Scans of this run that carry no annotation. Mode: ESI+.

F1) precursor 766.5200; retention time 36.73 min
625.5170		1000
183.9948		167
624.6105		137
707.4819		105
623.5464		78
626.3336		42
583.5035		20

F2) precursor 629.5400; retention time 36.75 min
341.2792		1000
342.2793		421
343.3027		273
345.2528		264
573.3927		174
271.2162		115
583.5818		69
611.5972		65
267.2081		62
289.3351		61

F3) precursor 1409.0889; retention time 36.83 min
889.5970		1000
706.5215		729
703.5728		641
704.5736		111
888.7966		108
705.5811		102
720.5110		91
887.6870		48
890.2676		37
707.2368		36

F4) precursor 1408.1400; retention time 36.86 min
704.5840		1000
887.6508		657
703.5741		594
705.5852		577
888.6406		480
886.6338		286
718.5867		42
686.6421		32
719.6290		22
717.6994		21

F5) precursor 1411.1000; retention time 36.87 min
890.6514		1000
891.6271		823
707.5809		782
704.6057		625
706.5585		514
889.6646		472
708.5773		447
705.6146		357
703.5894		334
721.6949		81

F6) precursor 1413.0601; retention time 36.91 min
707.5391		1000
706.5343		975
721.6284		139
720.5375		112
890.6454		110
1353.9550		61
708.4813		51
892.5891		51
889.5562		50
891.6348		43

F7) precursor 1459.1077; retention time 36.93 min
939.6007		1000
756.5596		785
703.5624		560
770.5337		96
1400.1130		25
717.6692		23

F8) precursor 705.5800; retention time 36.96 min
184.0234		1000
185.0103		349
687.5629		187
186.0236		144

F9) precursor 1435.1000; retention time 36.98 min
915.6202		1000
732.5415		842
703.5762		629
914.7850		112
746.5852		101
731.5656		52
704.6735		51
717.6328		33
913.6877		32
685.6063		27

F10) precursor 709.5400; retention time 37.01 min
184.0121		1000
185.0033		447
186.0062		337
187.0107		51
653.4306		47

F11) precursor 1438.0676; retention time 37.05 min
732.5593		1000
706.5527		981
746.6801		124
720.5831		95
915.7128		83
917.6782		82
1379.1488		78
889.6539		78
918.6871		73
733.6841		71

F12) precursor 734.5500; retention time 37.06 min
183.9736		1000
184.9584		262
185.9666		107
376.2122		61

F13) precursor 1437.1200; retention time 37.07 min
916.6597		1000
917.6428		833
733.5736		817
704.6189		611
734.5731		477
915.6794		442
703.5869		425
732.5613		400
705.5853		351
730.5894		209

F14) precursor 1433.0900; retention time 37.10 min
913.6140		1000
730.5660		835
703.5988		533
729.5798		101
744.6232		79
727.6757		56
726.7365		38
717.6685		38
728.6520		31
725.6252		26

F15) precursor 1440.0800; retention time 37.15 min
733.5841		1000
707.5649		886
734.5739		674
706.5319		599
732.5426		586
708.5668		559
721.5541		135
747.5880		133
1381.0848		114
748.5757		100

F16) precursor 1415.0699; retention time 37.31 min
708.5482		1000
707.5450		999
706.5515		456
709.5566		443
721.5712		156
722.5729		147
1356.0194		76
891.6725		60
723.6266		54
720.5764		51

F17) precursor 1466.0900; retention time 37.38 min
733.5526		1000
734.5520		585
732.5555		552
747.5878		131
746.5548		82
748.5737		82
916.6235		57
1407.0457		55
917.6172		42
760.6689		37

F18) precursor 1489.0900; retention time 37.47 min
756.5672		1000
757.5725		964
733.6761		900
783.5925		850
732.5383		849
782.5581		721
706.5818		646
707.6379		559
1430.1478		234
770.6938		146

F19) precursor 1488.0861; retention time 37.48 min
756.5847		1000
732.5851		872
782.5986		854
706.5323		610
746.7073		152
770.6302		133
796.5717		114
720.6351		109
755.5168		106
1429.1073		82

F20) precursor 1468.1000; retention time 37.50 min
734.5938		1000
733.5966		829
735.5993		758
732.5702		278
736.6057		265
948.6554		262
765.6083		248
947.6532		232
764.6044		219
703.5845		173

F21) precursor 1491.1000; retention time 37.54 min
759.5853		1000
758.5727		975
732.5571		905
733.5610		870
772.6885		132
746.5816		132
773.6061		125
747.6467		121
1432.1161		104
942.6218		70

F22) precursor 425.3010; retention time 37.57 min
369.2271		1000
203.0959		355
257.0790		252
313.1528		191
175.1048		74
233.1428		57
407.2874		46
204.0883		37
368.2384		35
243.0559		32

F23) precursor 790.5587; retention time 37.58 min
605.5936		1000
184.0515		308
649.5562		126
606.2492		37
524.3476		28

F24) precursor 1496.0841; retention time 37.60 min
764.5681		1000
732.5715		794
778.5818		118
746.6172		115
947.7125		54
915.6011		50
790.6082		46
1437.1318		38
706.6258		38

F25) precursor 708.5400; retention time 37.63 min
184.0273		1000
185.0069		326
186.0205		139

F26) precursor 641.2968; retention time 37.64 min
624.2239		1000
267.2151		670
339.9599		198
584.3299		172
585.3727		105
622.8636		43
249.1932		32

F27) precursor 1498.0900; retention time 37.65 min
765.6000		1000
766.5681		924
733.5646		821
732.5781		604
734.5524		490
764.5686		429
1439.1836		149
779.7045		120
747.6861		113
746.6686		103

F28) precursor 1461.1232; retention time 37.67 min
941.6497		1000
758.6039		725
703.5778		542
729.6572		122
915.6437		107
732.6622		94
772.6598		92
728.5842		53
754.6287		42
755.6591		39

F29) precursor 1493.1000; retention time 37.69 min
760.6023		1000
733.5690		925
734.5846		875
759.5729		770
761.6066		717
732.5375		525
758.6443		340
735.5590		318
747.6342		198
774.5748		147

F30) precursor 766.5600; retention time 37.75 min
183.9923		1000
625.5058		289
184.9730		158
186.0021		48
525.3189		46
526.3190		32
707.4801		29
624.5090		27
749.5015		23
524.3003		21

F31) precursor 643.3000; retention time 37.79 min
626.2891		1000
267.2462		377
269.2438		157
625.3622		127
341.9928		117
268.2484		110
339.9710		61
341.0540		31
587.5316		27
249.1663		27

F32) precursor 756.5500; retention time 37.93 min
184.0442		1000
697.4919		870
696.5141		614
573.4927		119
572.4876		90
695.4956		57
571.5135		26

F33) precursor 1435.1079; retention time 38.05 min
915.6257		1000
732.5489		777
703.5889		576
746.6049		94
717.6727		29
685.4991		28
916.4614		24
733.5061		21

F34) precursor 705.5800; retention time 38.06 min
184.0304		1000
185.0157		302
186.0393		135
687.6689		103
649.6205		20

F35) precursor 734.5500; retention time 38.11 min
184.0351		1000
185.0296		315
186.0309		134

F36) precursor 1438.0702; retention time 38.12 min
732.5811		1000
706.5763		900
720.6111		142
746.5971		132
915.6399		60
889.6697		51
1379.0349		51
705.9591		42
733.5734		36
917.7443		23

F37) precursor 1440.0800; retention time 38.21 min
733.5969		1000
707.5872		930
734.5737		607
706.5632		594
732.6102		545
708.6090		496
721.5889		143
747.6259		134
748.6489		115
1381.2020		111

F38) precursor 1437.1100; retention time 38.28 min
916.6733		1000
733.6609		988
917.6995		792
704.6083		773
705.5989		670
732.6418		574
734.6898		344
915.6765		335
703.6848		228
747.6748		153

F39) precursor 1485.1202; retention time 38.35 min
965.6427		1000
782.5659		854
703.5632		473
796.6653		75
733.5804		57
752.6079		57
753.5845		44
732.5302		41
783.6522		41
966.6045		30

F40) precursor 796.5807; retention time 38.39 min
184.0050		1000
737.4814		487
198.0338		231
738.4487		73
459.2531		46
184.9094		40
613.4611		36
655.6110		33
778.5554		32

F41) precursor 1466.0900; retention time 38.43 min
733.6100		1000
732.5995		597
734.5963		591
747.6174		147
748.6560		99
916.7120		78
746.6190		72
1407.1753		63
759.6673		62
917.6763		43

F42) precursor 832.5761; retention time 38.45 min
184.0163		1000
772.5352		297
773.5276		136
648.5101		48
649.5632		27
771.5638		22

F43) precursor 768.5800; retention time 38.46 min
184.0228		1000
185.0295		241
627.5454		182
186.0036		102
625.4841		23
709.5229		20

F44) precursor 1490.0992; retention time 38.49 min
758.5789		1000
732.5710		793
772.5941		167
746.6553		148
915.6947		52
941.7439		45
1431.0786		43
783.5843		25
784.6717		21

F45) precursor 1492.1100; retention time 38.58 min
759.6191		1000
733.5853		958
760.6052		672
732.5865		562
758.5991		526
734.5861		505
773.6187		130
747.5625		119
1433.1603		112
774.5910		106

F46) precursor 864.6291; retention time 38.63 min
540.5335		1000
733.5604		146
702.5375		124
522.5233		74
732.5239		25

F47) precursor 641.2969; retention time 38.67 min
624.2260		1000
267.2312		589
339.9888		199
249.2147		37
622.8879		24

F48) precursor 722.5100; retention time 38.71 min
364.2192		1000
362.2203		357
359.2441		319
704.5281		227
184.0150		194
361.2448		107
598.5000		81
185.0153		64
364.8535		46
705.4882		32

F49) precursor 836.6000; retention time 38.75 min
184.0118		1000
651.5390		375
185.0022		223
186.0172		48

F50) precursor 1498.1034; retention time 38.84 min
766.5947		1000
732.5588		482
792.5944		170
746.5718		106
793.5998		99
780.7020		90
758.6267		90
976.7111		71
740.6744		62
915.7440		56

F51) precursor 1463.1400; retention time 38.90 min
758.5822		1000
941.6488		971
705.6132		609
772.5775		94
759.5923		43
719.6489		36
942.7769		26
704.6634		25
1404.0140		23
888.6849		21

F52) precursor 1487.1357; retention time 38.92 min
782.6076		1000
965.6431		896
705.6112		533
796.6390		97
967.7317		56
784.6064		39
966.6758		39
783.5729		38
719.7133		31
703.5692		29

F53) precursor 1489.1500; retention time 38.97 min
784.6780		1000
967.6575		904
705.5994		593
783.6276		465
966.7843		232
782.6464		217
706.5219		164
965.6295		95
798.6644		81
707.6296		71

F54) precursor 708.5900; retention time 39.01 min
184.0253		1000
185.0388		433
186.0315		292
690.6618		53
186.9815		38

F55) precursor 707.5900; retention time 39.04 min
184.0447		1000
185.0226		305
186.0176		101
689.6123		72

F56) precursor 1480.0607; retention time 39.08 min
760.6445		1000
721.7251		640
759.6379		552
722.5982		471
720.5301		322
761.6775		251
723.7014		210
758.6403		190
734.6351		182
747.8108		167

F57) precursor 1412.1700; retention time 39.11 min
706.6157		1000
707.5900		557
705.6247		526
889.6658		499
890.7231		426
888.6755		160
720.6008		45
721.6339		29
719.8331		29

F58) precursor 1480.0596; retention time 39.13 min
721.5635		1000
759.6664		979
760.5922		854
720.6340		679
758.5330		648
722.5105		525
747.6837		180
734.5465		160
1421.0779		155
748.6603		143

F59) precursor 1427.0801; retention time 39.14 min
721.5988		1000
904.6642		891
706.5927		604
905.6611		575
720.5827		467
707.6545		417
722.5963		379
705.7109		295
903.8885		223
889.7534		89

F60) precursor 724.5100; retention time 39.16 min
365.2679		1000
364.2659		725
366.2577		551
706.5497		334
360.2578		315
361.2635		227
359.2630		167
668.4000		135
583.5443		48
648.4304		27

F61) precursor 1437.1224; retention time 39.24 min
915.6156		1000
732.5461		921
705.6220		667
746.6163		77
719.6954		41
733.4716		30

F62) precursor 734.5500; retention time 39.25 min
184.0276		1000
185.0255		311
186.0137		137
350.3058		50
385.2849		26

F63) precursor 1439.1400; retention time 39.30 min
733.5648		1000
916.6530		828
706.6077		715
917.6364		620
732.5660		556
734.5736		496
707.5936		444
705.6329		343
915.6506		326
747.6445		99

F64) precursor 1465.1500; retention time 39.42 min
759.5903		1000
942.6844		724
943.6667		654
706.6187		615
758.6161		580
760.5892		540
707.5961		379
705.6083		319
941.6962		296
733.5806		275

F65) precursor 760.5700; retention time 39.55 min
184.0295		1000
185.0096		263
186.0073		105

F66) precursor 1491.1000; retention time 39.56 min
733.5969		1000
758.5842		934
759.5981		885
732.5728		857
785.5901		643
968.7195		366
706.6163		351
969.6389		317
786.7045		294
784.7023		292

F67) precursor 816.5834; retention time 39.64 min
184.0374		1000
631.5999		209
550.3515		174
675.5485		167
506.3656		34
756.5164		24

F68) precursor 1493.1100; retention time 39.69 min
759.6238		1000
760.6191		970
733.5984		923
734.5758		879
761.6167		459
732.5651		401
735.5632		344
758.6022		328
786.6073		235
787.7072		174

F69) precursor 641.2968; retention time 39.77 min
624.2982		1000
267.2011		659
585.4046		357
339.9504		210
623.6558		195
584.3809		69
622.3314		35
249.2886		27
529.3807		25

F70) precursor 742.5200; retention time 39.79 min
601.5170		1000
184.0100		158
600.6057		140
599.5295		85
683.4798		56
602.2364		42

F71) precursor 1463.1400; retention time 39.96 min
758.6064		1000
941.6677		863
705.6129		725
759.6716		95
942.7598		66
704.6749		64
716.6862		55
772.6931		50
719.7037		48
943.8004		38

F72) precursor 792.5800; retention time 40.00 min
184.0305		1000
651.5780		954
184.9892		177
551.3641		67
186.0216		43
552.3751		37
792.5744		28
650.7089		25
550.3338		23

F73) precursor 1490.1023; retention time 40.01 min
758.5889		1000
732.5758		967
784.6158		178
746.5714		140
772.6119		121
706.5834		114
1431.1129		82
967.7305		76
785.6252		71
968.6298		71

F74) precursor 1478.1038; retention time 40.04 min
758.6001		1000
720.6075		905
746.6215		770
732.5770		613
772.6199		151
734.6173		147
1419.1289		109
760.5945		97
941.7756		66
903.6882		56

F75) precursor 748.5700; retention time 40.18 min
184.0451		1000
390.2821		835
185.0543		288
359.2776		234
730.5290		154
388.2773		145
186.0442		113
364.2850		75
607.5566		32
361.2822		32

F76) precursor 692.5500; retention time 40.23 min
184.0117		1000
184.9991		266
636.4616		154
186.0176		111
551.5123		38
452.2917		33
451.2988		33

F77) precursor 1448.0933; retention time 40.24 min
758.5740		1000
690.5585		778
772.6169		143
716.5944		142
704.5441		112
941.6705		109
732.6140		83
1389.0383		58
873.7056		43
691.3174		31

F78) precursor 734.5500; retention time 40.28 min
184.0167		1000
185.0094		283
186.0003		118

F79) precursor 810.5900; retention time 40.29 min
184.0292		1000
185.0291		127
186.0226		30
528.3032		23
625.6128		21

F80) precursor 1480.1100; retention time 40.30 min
747.5861		1000
733.5485		796
790.5630		787
690.5233		623
746.6718		565
759.5574		544
748.5540		513
760.5684		513
721.5462		504
734.5656		492

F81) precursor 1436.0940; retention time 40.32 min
746.6079		1000
690.5712		874
704.5889		142
760.6238		137
929.7343		85
720.5682		83
716.5536		70
1377.1079		58
873.6866		49

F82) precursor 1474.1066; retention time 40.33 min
784.5936		1000
690.5322		747
716.5414		357
758.5848		333
798.6218		164
704.6000		113
1415.1073		90
967.6603		88
691.5370		57
742.6364		48

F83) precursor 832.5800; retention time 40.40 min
184.0218		1000
773.5405		255
761.6077		116
772.5590		94
647.7047		56
760.6523		47
649.6105		39
633.6745		37
774.6044		32
522.4370		20

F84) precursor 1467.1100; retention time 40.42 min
747.5768		1000
746.5581		974
721.5571		863
720.5377		858
734.5723		214
735.5858		205
761.6618		153
760.6239		140
1408.1118		131
904.7294		61

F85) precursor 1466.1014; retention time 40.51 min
746.6172		1000
720.6145		892
760.6405		163
734.5940		156
733.6195		104
732.6836		74
759.6154		64
1407.1541		61
707.6787		57
929.7570		55

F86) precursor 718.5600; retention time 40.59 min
184.0133		1000
577.5452		148
184.9857		123
186.0340		34

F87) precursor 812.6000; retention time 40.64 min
184.0468		1000
627.5954		369
753.5337		241
185.0250		214
186.0404		67
769.6067		59
671.5558		46
794.6307		32
727.6051		27
725.4849		27

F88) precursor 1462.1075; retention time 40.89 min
716.6150		1000
746.6046		990
772.6061		365
690.5659		257
760.6039		184
730.5977		172
1403.0492		95
929.7015		79
704.6794		65
899.7574		52

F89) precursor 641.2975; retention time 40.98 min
585.4083		1000
624.1463		673
267.2200		359
339.9704		108
529.3513		95
584.4699		43
570.4517		36
622.7358		33

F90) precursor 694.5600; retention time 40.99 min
184.0186		1000
185.0042		313
638.4150		305
186.0079		154
637.4368		57

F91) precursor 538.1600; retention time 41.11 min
521.0928		1000
505.0939		368
520.0352		162
282.9953		108
280.9969		85
282.0033		53
504.1388		45
521.7694		34

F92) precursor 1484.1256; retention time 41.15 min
792.6187		1000
692.5981		760
718.6056		687
766.5883		562
767.6047		264
717.5779		227
768.5996		178
806.6577		168
716.5790		150
706.6272		137

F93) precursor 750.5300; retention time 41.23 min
365.2467		1000
364.2561		761
366.2451		489
386.2618		393
732.5535		330
387.2537		292
385.2511		182
609.5330		81
390.2492		27
267.3199		26

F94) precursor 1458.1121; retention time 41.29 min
692.5854		1000
766.5970		759
780.6075		134
949.7424		105
706.6060		100
1399.1376		63
767.5957		55
742.6519		44
875.5874		39
768.5747		29

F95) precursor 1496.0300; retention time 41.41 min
792.6147		1000
793.7704		674
704.6968		501
975.4323		482
766.6481		476
806.7246		463
976.6664		453
730.5353		405
804.6481		367
780.6331		329

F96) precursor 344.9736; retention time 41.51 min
313.1813		1000
288.2528		509
327.1720		487
289.1118		238
233.1405		117
298.2026		115
326.3148		93
299.2459		68
145.1227		52
303.2397		44

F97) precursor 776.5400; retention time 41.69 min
391.2766		1000
390.2687		696
392.2762		536
386.2732		330
758.5801		289
387.2702		239
385.2643		170
635.5582		96
591.5754		82
183.9875		28

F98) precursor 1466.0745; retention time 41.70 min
719.6094		1000
720.6799		725
746.5370		538
733.6798		488
747.6129		462
748.6038		438
718.5892		415
732.6219		368
734.6810		365
693.5758		314

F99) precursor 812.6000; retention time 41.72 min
184.0064		1000
627.5633		728
184.9829		235
753.5155		109
186.0249		72
769.4725		56
671.5677		38
725.5021		32
794.6456		23
605.5625		20

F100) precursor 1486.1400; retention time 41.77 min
768.6078		1000
718.5873		997
719.6171		562
767.6284		435
766.5934		367
720.6871		316
794.6963		247
793.6431		236
693.5922		226
692.5977		217

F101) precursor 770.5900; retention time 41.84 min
727.4904		1000
184.0339		784
629.5272		231
185.0190		196
647.5183		113
186.0145		66
386.2427		51
728.3542		38
505.2470		35
711.5149		29

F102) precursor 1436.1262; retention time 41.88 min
718.6050		1000
732.6211		158
719.6146		106
901.6638		72
692.5828		66
720.6255		63
744.6230		60
717.6111		58
1377.0964		39
716.6301		37

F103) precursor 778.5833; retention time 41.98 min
637.5332		1000
609.5246		131
183.9879		103
392.2518		54
638.1545		51
391.2727		40
760.6495		36
393.3075		33
719.4673		30
593.5805		28

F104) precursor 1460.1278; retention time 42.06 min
718.5786		1000
742.5729		671
768.5787		373
692.5462		366
756.6311		113
744.6349		102
732.6565		84
716.5915		81
1401.1403		79
717.6446		77

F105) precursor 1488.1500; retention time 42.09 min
769.6481		1000
719.6122		785
768.6520		680
770.7065		576
720.6066		574
718.5892		570
746.7070		331
742.6261		306
783.7205		205
744.6616		193

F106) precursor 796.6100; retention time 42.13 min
184.0157		1000
185.0028		189
753.5365		140
655.5380		49
186.0047		48

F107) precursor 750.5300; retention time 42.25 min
609.5241		1000
364.2476		317
365.2445		312
366.2590		166
390.2535		144
732.5351		142
387.2651		129
386.2567		124
385.2662		64
610.1745		38

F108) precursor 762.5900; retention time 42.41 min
184.0273		1000
185.0207		280
186.0242		100
577.6168		42
378.2952		37
404.2915		36
744.5850		23

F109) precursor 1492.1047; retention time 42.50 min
733.6658		1000
761.6793		896
760.6088		885
732.6412		608
758.6713		357
735.6772		348
759.6027		309
746.5923		303
734.7773		267
775.6725		266

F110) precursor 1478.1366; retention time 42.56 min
718.6055		1000
760.6251		689
744.6251		148
774.6528		144
732.6490		140
943.6824		111
734.6549		77
1419.1825		66
717.9252		51
901.7025		42

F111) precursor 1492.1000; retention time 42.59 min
760.6494		1000
732.5770		897
758.6318		332
734.6432		254
774.6213		188
746.6846		164
772.6185		76
943.7183		71
761.7085		58
915.7931		49

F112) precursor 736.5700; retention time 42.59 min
184.0720		1000
185.0756		250
186.0765		105
124.9986		21

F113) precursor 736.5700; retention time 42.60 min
184.0285		1000
378.2604		463
185.0220		305
359.2325		136
186.0199		115
718.5357		80

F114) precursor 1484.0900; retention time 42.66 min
768.6656		1000
718.6069		708
716.5696		446
766.6472		415
742.7112		407
794.6724		372
1425.1805		120
690.6171		110
692.6526		89
780.6926		86

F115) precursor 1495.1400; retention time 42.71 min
761.6178		1000
760.6193		983
734.5981		894
735.5886		835
775.6330		150
749.6130		127
774.6277		122
748.6154		121
1436.0781		118
944.6859		60

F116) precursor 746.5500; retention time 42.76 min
184.0447		1000
703.4980		596
185.0320		148
605.5200		109
186.0262		50
623.6171		50
386.2203		45

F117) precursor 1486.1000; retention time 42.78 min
768.5737		1000
718.6154		932
744.6376		349
794.7148		139
742.5610		125
732.7103		111
1427.3138		100
756.6556		90
692.5580		80
770.5535		72

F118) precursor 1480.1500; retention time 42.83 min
719.6068		1000
761.6101		720
720.6292		684
718.5920		560
760.6493		521
762.6194		393
734.5983		356
745.6438		326
746.6295		292
735.5715		186

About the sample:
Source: Homo sapiens
MS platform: LTQ Orbitrap Velos
Preparation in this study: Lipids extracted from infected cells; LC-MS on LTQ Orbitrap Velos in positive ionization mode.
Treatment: mock infection
Dose: MOI 5
Material: cells
Time: 36 h post-infection
Method: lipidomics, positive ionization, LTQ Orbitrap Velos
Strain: 2B4
Dataset: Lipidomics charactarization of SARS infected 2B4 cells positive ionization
